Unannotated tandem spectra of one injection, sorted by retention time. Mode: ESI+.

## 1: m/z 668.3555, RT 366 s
- 577.364	141
- 492.267	118
- 491.265	309
- 478.298	340
- 466.311	119
- 463.274	193
- 411.748	123
- 411.250	247
- 345.194	164
- 344.194	439
- 335.133	148
- 331.233	158
- 325.102	202
- 316.203	123
- 276.096	126
- 254.164	173
- 247.141	287
- 245.128	999
- 242.188	149
- 237.132	154
- 235.103	164
- 233.165	125
- 226.118	197
- 220.157	144
- 219.149	243
- 218.149	488
- 217.133	522
- 212.137	123
- 201.123	270
- 199.109	166
- 172.071	400
- 144.077	283
- 136.075	565
- 129.101	794
- 120.081	623
- 84.085	164

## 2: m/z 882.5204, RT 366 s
- 882.520	999
- 880.504	18
- 271.059	8
- 253.195	5
- 245.125	6
- 218.150	5
- 199.115	5
- 175.088	5
- 147.043	5
- 136.075	8

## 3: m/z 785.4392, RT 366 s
- 780.410	206
- 751.409	193
- 732.403	275
- 704.123	283
- 673.386	238
- 581.739	190
- 353.137	225
- 342.233	278
- 340.181	219
- 325.184	198
- 301.107	222
- 275.135	190
- 245.128	349
- 244.125	240
- 244.090	270
- 242.153	219
- 237.132	190
- 235.144	380
- 230.075	217
- 228.103	193
- 227.102	428
- 218.144	248
- 216.134	206
- 214.163	455
- 213.159	999
- 211.144	204
- 199.107	814
- 195.111	256
- 185.163	682
- 183.150	330
- 173.092	254
- 137.085	214
- 136.079	386
- 129.104	637
- 120.080	642
- 84.082	201

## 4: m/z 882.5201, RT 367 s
- 882.521	999
- 880.509	34
- 880.015	14
- 870.957	11
- 867.480	12
- 866.488	32
- 851.010	14
- 715.125	16
- 473.158	12
- 344.199	16
- 301.115	11
- 275.110	15
- 271.205	16
- 271.055	34
- 263.148	13
- 254.147	12
- 253.195	31
- 233.126	11
- 226.118	11
- 212.102	13
- 203.086	11
- 200.140	12
- 171.114	22
- 171.074	12
- 163.056	21
- 157.101	22
- 155.081	12
- 147.067	20
- 145.045	13
- 143.116	13
- 136.073	22
- 130.106	11
- 129.102	14
- 116.074	19
- 107.089	11
- 85.091	13

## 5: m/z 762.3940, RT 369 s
- 737.441	258
- 736.433	419
- 622.029	116
- 590.329	97
- 588.317	106
- 545.231	117
- 544.224	159
- 492.318	138
- 491.268	244
- 489.246	101
- 463.270	107
- 429.197	123
- 393.247	348
- 360.103	196
- 358.160	117
- 344.197	356
- 343.093	111
- 342.094	196
- 328.112	140
- 314.171	113
- 247.143	105
- 246.180	159
- 246.132	119
- 245.128	526
- 245.074	163
- 227.067	184
- 219.148	104
- 217.134	290
- 215.138	115
- 185.128	583
- 158.138	135
- 157.134	999
- 155.081	98
- 147.114	160
- 120.082	156
- 86.097	130

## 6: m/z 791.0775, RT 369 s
- 726.228	155
- 654.008	253
- 574.285	156
- 510.275	272
- 509.275	384
- 504.285	191
- 391.205	162
- 373.181	192
- 345.195	272
- 344.193	484
- 335.134	347
- 271.057	225
- 266.150	214
- 265.155	588
- 246.131	362
- 245.128	963
- 244.126	192
- 240.134	250
- 237.131	155
- 230.079	268
- 219.152	274
- 218.138	439
- 217.134	999
- 202.128	183
- 201.122	164
- 197.163	182
- 174.132	228
- 173.129	259
- 172.071	411
- 166.085	529
- 136.077	430
- 129.102	390
- 127.052	152
- 121.083	279
- 120.081	694
- 84.081	268

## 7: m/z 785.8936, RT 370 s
- 749.308	58
- 654.318	48
- 653.815	75
- 602.243	59
- 580.786	74
- 580.284	155
- 566.288	50
- 559.236	85
- 523.741	83
- 510.278	168
- 509.745	54
- 509.275	430
- 504.280	85
- 430.192	77
- 359.119	88
- 345.199	89
- 344.195	433
- 316.200	87
- 315.165	78
- 266.157	63
- 265.153	397
- 263.103	54
- 247.142	94
- 246.130	170
- 245.128	999
- 230.077	106
- 219.149	132
- 218.136	115
- 217.133	735
- 201.122	274
- 174.131	87
- 173.128	666
- 166.086	176
- 129.102	68
- 120.081	237
- 86.098	56

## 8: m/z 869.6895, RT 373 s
- 867.496	999
- 866.499	480
- 772.463	534
- 673.375	529
- 625.296	373
- 524.234	330
- 426.175	344
- 400.231	330
- 383.327	383
- 379.295	349
- 301.106	761
- 269.155	354
- 260.200	431
- 258.101	330
- 245.129	562
- 239.093	349
- 230.108	412
- 229.151	427
- 227.099	398
- 227.072	344
- 217.133	490
- 213.164	422
- 211.112	427
- 203.084	369
- 187.145	601
- 186.085	805
- 185.179	330
- 157.106	456
- 141.066	330
- 136.077	436
- 129.104	388
- 129.055	436
- 120.081	427
- 117.104	373
- 116.071	587
- 115.097	335

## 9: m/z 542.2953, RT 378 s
- 520.329	117
- 456.226	96
- 455.225	146
- 438.198	175
- 394.164	91
- 358.172	266
- 343.160	118
- 341.145	274
- 340.161	138
- 328.152	147
- 310.139	181
- 294.116	128
- 293.111	164
- 265.117	300
- 259.092	118
- 244.128	152
- 243.143	108
- 237.123	246
- 231.096	152
- 227.102	206
- 226.119	91
- 219.113	85
- 213.086	132
- 207.153	96
- 202.082	139
- 201.086	118
- 200.140	126
- 199.108	267
- 195.035	95
- 193.094	125
- 181.129	117
- 136.075	999
- 129.102	585
- 112.088	110
- 102.056	181
- 84.083	261

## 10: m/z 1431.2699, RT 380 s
- 1431.282	999
- 1426.261	109
- 1425.945	109
- 1425.618	191
- 1425.266	102
- 1424.935	168
- 1424.724	80
- 1424.626	77
- 1416.256	77
- 1393.934	152
- 1393.653	80
- 1393.594	143
- 1393.258	136
- 1392.942	96
- 1392.807	78
- 1392.590	149
- 1392.311	109
- 1392.253	84
- 1378.965	90
- 1378.591	77
- 1325.530	104
- 1263.506	83
- 447.229	82
- 360.190	211
- 332.158	87
- 263.139	170
- 255.206	77
- 254.152	85
- 245.127	214
- 217.134	168
- 187.143	118
- 143.115	78
- 136.075	149
- 120.080	92
- 116.072	186
- 86.099	111

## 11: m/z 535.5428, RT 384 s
- 529.326	133
- 486.278	239
- 464.800	119
- 428.220	124
- 383.198	133
- 331.162	270
- 330.140	167
- 323.090	210
- 314.135	186
- 310.138	274
- 287.141	133
- 268.173	153
- 265.122	358
- 259.094	172
- 244.127	255
- 237.124	372
- 231.098	146
- 227.097	289
- 226.156	136
- 216.136	143
- 209.092	158
- 200.138	208
- 199.106	164
- 195.079	127
- 185.097	184
- 167.078	196
- 164.067	121
- 157.132	145
- 157.097	176
- 139.092	133
- 136.075	999
- 129.101	353
- 106.053	119
- 102.056	196
- 84.111	117
- 84.084	258

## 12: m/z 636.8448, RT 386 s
- 571.287	292
- 570.289	737
- 553.258	238
- 542.292	174
- 526.260	209
- 471.217	170
- 456.241	361
- 448.227	196
- 440.209	342
- 425.235	407
- 406.157	158
- 376.719	281
- 358.134	526
- 341.118	196
- 340.125	202
- 334.174	175
- 327.199	238
- 327.181	175
- 326.169	999
- 279.167	448
- 244.090	813
- 226.083	181
- 216.096	240
- 215.100	177
- 214.163	163
- 214.116	302
- 213.160	321
- 187.107	255
- 185.165	699
- 183.151	386
- 166.088	629
- 136.077	217
- 129.101	554
- 120.082	928
- 86.098	368
- 84.084	174

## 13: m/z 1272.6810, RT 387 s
- 1272.681	999
- 1108.598	277
- 1107.608	488
- 1090.565	209
- 1069.585	161
- 996.531	188
- 995.531	481
- 994.512	808
- 977.486	331
- 904.518	204
- 896.454	211
- 895.453	472
- 878.455	223
- 818.447	186
- 783.440	173
- 781.422	170
- 780.422	257
- 704.404	331
- 703.398	963
- 668.336	188
- 667.355	270
- 570.285	325
- 553.261	198
- 539.286	168
- 538.326	422
- 525.260	234
- 456.246	193
- 440.208	175
- 426.233	257
- 425.240	509
- 397.235	193
- 358.137	345
- 327.203	191
- 244.093	322
- 226.079	170
- 185.160	161

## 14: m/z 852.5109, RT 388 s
- 852.509	999
- 850.696	7
- 850.481	17
- 845.119	8
- 844.478	11
- 812.947	7
- 766.343	9
- 751.869	8
- 746.922	8
- 685.133	7
- 608.588	8
- 566.803	9
- 516.578	7
- 509.292	7
- 365.142	8
- 315.124	7
- 284.163	8
- 277.115	8
- 268.173	8
- 201.127	7
- 187.069	10
- 186.092	7
- 184.166	9
- 164.072	7
- 158.109	7
- 157.091	12
- 145.051	13
- 143.124	11
- 136.073	10
- 120.084	8
- 116.072	28
- 98.987	9
- 84.084	8

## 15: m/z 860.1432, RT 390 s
- 860.148	999
- 854.476	292
- 854.141	274
- 853.818	233
- 853.468	227
- 817.443	337
- 817.123	701
- 816.452	194
- 816.104	212
- 791.961	197
- 778.428	251
- 748.475	188
- 741.443	212
- 621.804	185
- 621.388	215
- 542.288	206
- 509.265	188
- 428.187	233
- 325.221	420
- 315.206	251
- 308.212	218
- 307.212	259
- 289.120	188
- 282.101	236
- 245.184	277
- 237.118	248
- 217.128	221
- 216.142	200
- 198.123	218
- 197.124	304
- 187.143	256
- 177.102	397
- 129.102	614
- 120.081	188
- 116.070	203
- 84.082	242

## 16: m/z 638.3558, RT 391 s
- 631.392	160
- 558.789	197
- 535.272	159
- 527.290	145
- 509.270	145
- 450.803	181
- 406.709	147
- 331.163	227
- 330.126	153
- 325.214	218
- 323.088	176
- 313.153	181
- 307.208	168
- 295.142	155
- 282.102	147
- 265.117	235
- 259.093	235
- 245.184	180
- 244.126	162
- 237.122	311
- 227.102	302
- 216.134	306
- 213.086	187
- 206.131	176
- 199.107	470
- 198.128	195
- 185.096	153
- 170.141	155
- 169.133	571
- 167.117	155
- 155.086	147
- 145.100	147
- 136.076	999
- 129.103	888
- 109.113	164
- 84.082	460

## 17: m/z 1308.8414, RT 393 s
- 1133.146	116
- 1072.487	108
- 1072.214	103
- 1071.460	105
- 1036.226	112
- 998.687	110
- 929.497	153
- 668.318	135
- 552.242	133
- 326.165	236
- 325.112	869
- 289.095	223
- 285.156	113
- 283.254	121
- 282.249	217
- 281.248	466
- 263.236	308
- 229.155	405
- 213.179	108
- 205.153	108
- 187.144	128
- 163.059	999
- 159.094	131
- 158.094	139
- 146.061	136
- 145.083	105
- 145.049	733
- 127.040	386
- 123.117	126
- 122.109	120
- 121.105	102
- 116.070	580
- 115.040	154
- 111.120	107
- 97.031	317
- 85.031	139

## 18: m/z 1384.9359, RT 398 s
- 1384.936	999
- 1379.896	174
- 1379.597	171
- 1378.934	220
- 1376.624	187
- 1365.661	182
- 1363.465	160
- 1354.464	155
- 1347.571	255
- 1347.260	157
- 1346.586	215
- 1346.274	225
- 1340.924	166
- 1340.331	179
- 1337.899	168
- 1332.324	168
- 1310.611	163
- 1249.872	155
- 1078.842	166
- 1077.737	166
- 995.579	157
- 325.112	209
- 314.217	231
- 306.144	263
- 288.130	369
- 234.143	307
- 229.151	350
- 227.169	166
- 205.095	418
- 187.147	310
- 177.102	513
- 145.050	228
- 129.109	166
- 120.081	176
- 107.083	160
- 86.101	372

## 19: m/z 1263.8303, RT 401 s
- 1107.603	370
- 1078.721	314
- 1078.223	592
- 995.518	299
- 994.514	505
- 896.462	299
- 895.449	529
- 814.935	336
- 781.417	317
- 756.891	322
- 756.399	299
- 685.403	365
- 635.343	346
- 570.280	700
- 554.300	367
- 538.320	404
- 522.254	700
- 498.767	307
- 426.236	325
- 405.176	375
- 375.189	470
- 358.147	470
- 357.174	529
- 326.168	468
- 276.132	336
- 258.107	687
- 244.092	312
- 229.149	447
- 229.115	999
- 213.159	399
- 185.168	333
- 183.113	396
- 136.079	354
- 120.079	486
- 116.070	957
- 86.097	660

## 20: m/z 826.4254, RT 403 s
- 826.419	231
- 684.295	198
- 570.286	390
- 554.822	225
- 522.255	253
- 456.247	349
- 440.211	208
- 425.241	257
- 405.174	329
- 389.218	186
- 376.184	208
- 375.187	382
- 358.169	233
- 358.137	509
- 357.172	502
- 327.201	353
- 327.166	235
- 326.170	664
- 312.149	202
- 276.134	650
- 258.111	315
- 247.126	300
- 244.092	586
- 240.095	219
- 230.121	347
- 229.119	999
- 217.102	204
- 216.100	280
- 213.157	417
- 199.072	276
- 185.165	760
- 183.113	321
- 177.099	192
- 165.097	272
- 120.081	821
- 86.098	413

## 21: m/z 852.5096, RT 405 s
- 852.512	999
- 850.812	28
- 850.473	38
- 737.901	20
- 641.327	30
- 589.828	23
- 527.271	22
- 522.252	29
- 425.233	34
- 405.178	35
- 375.187	21
- 340.834	21
- 326.171	24
- 325.104	20
- 284.187	34
- 276.135	59
- 258.109	49
- 245.169	21
- 240.096	23
- 230.112	22
- 229.117	54
- 216.127	30
- 213.162	19
- 206.077	20
- 187.144	21
- 186.131	19
- 183.150	23
- 183.108	42
- 165.130	24
- 157.133	19
- 136.075	30
- 129.100	27
- 120.080	38
- 118.087	33
- 102.077	20
- 85.033	20

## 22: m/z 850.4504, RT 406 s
- 765.401	181
- 663.863	253
- 636.333	185
- 522.255	199
- 504.250	192
- 426.239	188
- 425.242	178
- 405.169	218
- 398.238	185
- 375.188	272
- 357.177	542
- 326.173	242
- 284.193	242
- 277.134	178
- 276.135	274
- 261.159	239
- 259.106	345
- 258.105	467
- 248.138	195
- 247.124	206
- 244.089	363
- 241.077	260
- 233.167	195
- 229.117	769
- 214.120	213
- 211.139	204
- 185.124	363
- 183.152	202
- 183.116	213
- 165.105	462
- 157.134	347
- 136.077	195
- 121.084	267
- 120.081	999
- 103.057	199
- 101.074	181

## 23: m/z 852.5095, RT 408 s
- 852.508	999
- 850.819	44
- 850.484	28
- 849.716	21
- 848.476	16
- 837.306	18
- 797.448	16
- 791.446	15
- 776.116	14
- 770.101	15
- 769.420	25
- 764.071	14
- 736.400	14
- 731.552	17
- 716.257	15
- 673.415	14
- 630.855	14
- 440.181	15
- 410.863	16
- 242.197	15
- 216.069	14
- 213.104	15
- 202.086	14
- 198.145	16
- 190.139	16
- 185.174	14
- 185.093	16
- 170.135	15
- 159.123	17
- 145.054	18
- 136.075	31
- 129.101	31
- 120.083	25
- 111.080	25
- 103.067	18
- 84.080	19

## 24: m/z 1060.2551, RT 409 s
- 1060.255	999
- 1051.273	135
- 1027.579	94
- 1022.249	85
- 1022.199	100
- 1021.914	94
- 1012.653	119
- 989.213	110
- 984.929	85
- 932.493	84
- 907.478	88
- 885.125	103
- 860.338	87
- 593.400	116
- 489.237	173
- 340.188	98
- 326.174	101
- 307.177	95
- 285.208	87
- 271.189	153
- 270.180	221
- 228.102	113
- 227.097	141
- 211.139	186
- 201.119	131
- 197.128	84
- 183.150	141
- 171.113	134
- 145.066	97
- 143.120	114
- 139.082	85
- 127.832	92
- 120.077	158
- 116.069	207
- 102.075	95
- 86.097	106

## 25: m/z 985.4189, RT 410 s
- 980.975	103
- 949.670	131
- 934.164	116
- 927.469	109
- 871.185	111
- 858.327	107
- 806.808	103
- 726.339	115
- 424.226	103
- 360.098	105
- 307.137	103
- 306.149	344
- 288.135	263
- 260.135	124
- 237.122	242
- 234.111	109
- 230.155	130
- 229.158	332
- 219.111	135
- 206.108	193
- 205.096	477
- 197.103	105
- 187.092	126
- 178.100	120
- 177.103	999
- 173.126	113
- 171.111	109
- 137.076	103
- 136.077	319
- 129.102	150
- 127.046	105
- 121.090	133
- 120.081	648
- 116.071	362
- 101.111	118
- 101.083	113

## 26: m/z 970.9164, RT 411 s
- 913.880	129
- 844.051	152
- 463.186	199
- 453.200	144
- 394.170	186
- 352.164	146
- 281.118	137
- 260.194	146
- 249.123	376
- 243.174	148
- 237.122	327
- 231.119	203
- 230.159	167
- 229.155	640
- 221.129	547
- 219.128	133
- 216.097	186
- 215.140	135
- 189.082	184
- 188.140	156
- 187.143	344
- 186.090	194
- 176.105	524
- 171.112	122
- 144.115	131
- 143.118	165
- 137.075	142
- 136.076	790
- 130.088	165
- 129.100	140
- 120.081	999
- 117.070	148
- 116.072	473
- 103.055	287
- 91.056	137
- 84.084	135

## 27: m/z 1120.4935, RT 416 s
- 1120.506	388
- 1116.501	143
- 1116.262	90
- 1114.485	87
- 1113.225	99
- 1092.741	77
- 1059.736	76
- 1006.261	87
- 1006.021	71
- 1001.166	74
- 355.131	77
- 272.158	76
- 264.119	78
- 237.125	178
- 231.169	74
- 230.157	76
- 229.155	552
- 217.080	95
- 215.090	90
- 205.099	111
- 199.141	79
- 187.141	181
- 177.103	109
- 173.128	123
- 171.112	248
- 143.120	80
- 137.076	125
- 136.075	196
- 131.087	88
- 129.101	140
- 120.079	237
- 117.074	161
- 116.071	999
- 103.058	88
- 86.098	301
- 79.058	74

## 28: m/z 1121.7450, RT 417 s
- 1121.749	119
- 1120.237	334
- 1119.989	196
- 1118.648	95
- 1116.228	263
- 1115.812	130
- 1091.442	103
- 1087.720	131
- 1082.731	87
- 1064.405	104
- 1059.720	89
- 1046.312	87
- 1038.179	107
- 991.693	89
- 286.116	92
- 272.160	123
- 265.114	100
- 254.145	105
- 237.127	141
- 230.162	89
- 229.153	412
- 227.174	95
- 216.097	212
- 215.139	104
- 197.126	117
- 188.106	100
- 187.143	352
- 177.101	123
- 171.111	223
- 145.057	122
- 142.122	103
- 136.075	304
- 132.102	103
- 120.082	340
- 116.071	999
- 86.099	213

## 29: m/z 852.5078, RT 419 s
- 852.511	999
- 850.803	39
- 850.496	34
- 850.279	23
- 849.444	22
- 845.254	23
- 821.850	34
- 807.797	23
- 791.939	24
- 754.778	24
- 738.047	23
- 730.401	31
- 659.919	23
- 635.945	23
- 614.311	24
- 613.202	26
- 581.266	25
- 543.748	23
- 477.154	23
- 440.929	22
- 354.199	24
- 330.207	25
- 327.927	33
- 290.186	22
- 226.042	27
- 225.122	25
- 206.091	22
- 191.070	23
- 185.136	23
- 184.108	29
- 164.067	24
- 152.082	21
- 136.076	45
- 121.082	27
- 120.081	31
- 107.048	28

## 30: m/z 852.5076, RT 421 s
- 852.508	999
- 850.796	21
- 850.587	20
- 850.489	51
- 846.537	22
- 845.525	20
- 845.159	20
- 830.468	24
- 808.111	20
- 802.110	26
- 770.096	21
- 631.395	20
- 626.150	22
- 595.409	22
- 541.200	19
- 539.666	33
- 465.301	19
- 456.198	19
- 376.085	20
- 228.115	21
- 221.124	21
- 216.094	23
- 208.140	24
- 199.129	19
- 197.139	21
- 187.160	19
- 186.089	20
- 185.164	21
- 170.111	19
- 147.065	18
- 136.083	24
- 129.104	30
- 127.037	18
- 117.036	19
- 116.069	35
- 91.031	18

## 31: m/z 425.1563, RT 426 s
- 425.158	999
- 396.206	130
- 373.214	94
- 365.142	94
- 357.737	91
- 355.191	105
- 335.193	96
- 320.183	98
- 316.202	94
- 315.061	101
- 276.168	130
- 271.103	126
- 268.177	128
- 265.123	165
- 259.163	91
- 254.162	112
- 251.141	103
- 240.132	105
- 234.030	98
- 203.084	133
- 201.098	98
- 197.061	91
- 176.979	121
- 173.075	96
- 169.130	110
- 167.088	135
- 162.095	114
- 151.044	107
- 149.134	96
- 136.076	176
- 129.103	199
- 120.058	91
- 119.050	146
- 112.074	103
- 94.073	158
- 91.058	153

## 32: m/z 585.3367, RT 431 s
- 585.335	255
- 583.312	62
- 547.300	52
- 546.286	55
- 538.335	64
- 412.970	54
- 409.159	48
- 397.237	48
- 377.965	50
- 371.218	115
- 366.926	50
- 366.111	52
- 324.215	53
- 313.038	48
- 298.198	50
- 252.968	52
- 242.138	132
- 230.141	47
- 228.975	54
- 228.117	79
- 217.123	126
- 216.123	999
- 202.106	117
- 193.120	47
- 159.066	130
- 148.075	54
- 139.110	47
- 136.076	59
- 129.102	59
- 123.115	134
- 121.028	52
- 115.038	58
- 112.046	50
- 102.091	48
- 99.047	50
- 84.080	70

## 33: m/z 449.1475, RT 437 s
- 446.982	84
- 412.271	94
- 394.166	111
- 394.083	115
- 393.085	589
- 337.021	999
- 335.016	96
- 315.213	117
- 288.168	109
- 265.103	84
- 260.991	92
- 252.968	111
- 250.933	82
- 244.132	82
- 239.042	147
- 237.186	105
- 199.078	84
- 196.988	88
- 195.133	107
- 178.955	98
- 175.017	159
- 169.078	94
- 168.064	86
- 164.931	100
- 163.013	117
- 151.021	84
- 150.936	115
- 141.066	149
- 136.077	90
- 131.112	113
- 129.101	115
- 129.076	86
- 119.026	90
- 98.986	153
- 85.036	147
- 83.051	123

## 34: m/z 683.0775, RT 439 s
- 623.036	147
- 622.168	56
- 622.028	999
- 604.088	81
- 594.800	59
- 540.002	116
- 522.301	78
- 502.820	63
- 471.122	62
- 444.283	62
- 426.267	78
- 413.981	59
- 353.182	59
- 335.131	81
- 334.058	87
- 320.238	62
- 290.942	68
- 273.176	65
- 238.127	71
- 213.123	56
- 212.104	93
- 201.120	75
- 200.107	60
- 185.093	81
- 178.918	63
- 176.078	73
- 169.166	57
- 169.112	60
- 164.082	63
- 153.104	71
- 147.039	78
- 129.102	57
- 120.087	75
- 116.090	60
- 102.055	110
- 93.072	79

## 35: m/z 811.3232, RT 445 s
- 428.137	26
- 427.136	114
- 426.138	263
- 425.136	999
- 411.161	13
- 410.164	35
- 409.159	146
- 292.171	10
- 120.086	14

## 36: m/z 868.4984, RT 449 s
- 868.500	999
- 866.470	122
- 839.672	63
- 696.398	62
- 662.828	66
- 645.386	67
- 503.894	74
- 498.255	65
- 413.317	70
- 409.158	89
- 395.295	62
- 333.114	67
- 325.163	63
- 317.143	65
- 269.129	62
- 230.137	66
- 200.142	100
- 199.071	60
- 198.795	67
- 190.051	84
- 187.064	74
- 183.112	82
- 174.081	60
- 169.130	77
- 167.101	67
- 162.053	65
- 154.969	62
- 137.091	91
- 136.074	108
- 129.062	66
- 120.082	71
- 116.068	62
- 101.111	89
- 86.097	60
- 84.084	82
- 84.047	100

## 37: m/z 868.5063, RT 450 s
- 868.503	999
- 833.295	76
- 771.260	62
- 760.903	60
- 754.447	74
- 738.157	70
- 730.863	73
- 725.321	80
- 702.968	62
- 645.805	70
- 642.132	60
- 641.870	62
- 617.839	66
- 613.384	64
- 564.296	60
- 539.892	118
- 527.293	81
- 457.732	64
- 409.156	71
- 404.248	76
- 313.116	60
- 289.113	66
- 272.154	64
- 246.174	63
- 229.131	84
- 228.136	64
- 177.106	100
- 151.083	71
- 145.100	81
- 136.074	62
- 130.101	67
- 120.078	125
- 95.088	90
- 89.073	85
- 86.096	102
- 84.082	85

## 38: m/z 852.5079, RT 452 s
- 852.510	999
- 847.330	40
- 819.950	37
- 813.452	37
- 807.463	41
- 800.528	39
- 764.401	41
- 721.396	46
- 696.069	40
- 674.649	39
- 668.250	36
- 667.331	41
- 612.405	37
- 575.804	36
- 557.666	41
- 530.366	42
- 512.222	39
- 413.196	35
- 394.723	35
- 380.168	40
- 354.180	36
- 322.163	36
- 250.017	41
- 245.186	36
- 237.122	59
- 229.074	36
- 203.057	35
- 179.115	36
- 170.127	36
- 156.100	39
- 136.076	36
- 129.100	45
- 129.058	53
- 116.072	46
- 113.074	55
- 84.082	41

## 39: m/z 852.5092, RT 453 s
- 852.508	999
- 850.486	47
- 849.951	54
- 794.756	68
- 792.498	53
- 756.368	75
- 730.203	47
- 720.494	49
- 681.344	46
- 660.624	69
- 645.629	69
- 644.008	42
- 631.265	43
- 619.308	65
- 619.001	42
- 616.826	63
- 570.753	47
- 563.343	44
- 549.274	42
- 545.297	50
- 492.154	43
- 403.106	47
- 344.164	48
- 343.209	56
- 338.159	51
- 267.175	43
- 266.941	54
- 264.110	59
- 237.140	60
- 233.088	49
- 227.165	42
- 172.070	47
- 167.096	44
- 136.079	53
- 98.066	61
- 84.080	83

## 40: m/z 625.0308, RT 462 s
- 625.038	13
- 623.032	405
- 622.028	999
- 559.018	19
- 558.014	61
- 541.009	54
- 540.006	146
- 477.987	92
- 476.998	29
- 475.994	61
- 457.984	23
- 456.986	14
- 455.983	55
- 415.968	49
- 414.967	13
- 413.977	35
- 411.976	19
- 395.964	13
- 393.972	35
- 391.972	16
- 353.953	15
- 351.960	29
- 349.965	13
- 331.952	22
- 329.953	32
- 311.949	22
- 291.939	18
- 290.927	14
- 288.926	13
- 287.944	18
- 285.953	19
- 269.939	14
- 250.982	15
- 245.936	15
- 243.937	18
- 103.006	16

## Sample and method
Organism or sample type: Solanum tuberosum
Instrument: maXis Impact
Sample: material: potato tuber; strain: All Red; flesh color: Red; method: C18 reversed-phase, positive polarity, maXis Impact; treatment: Microwaved
Title: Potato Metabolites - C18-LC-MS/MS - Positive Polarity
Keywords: Potato metabolites
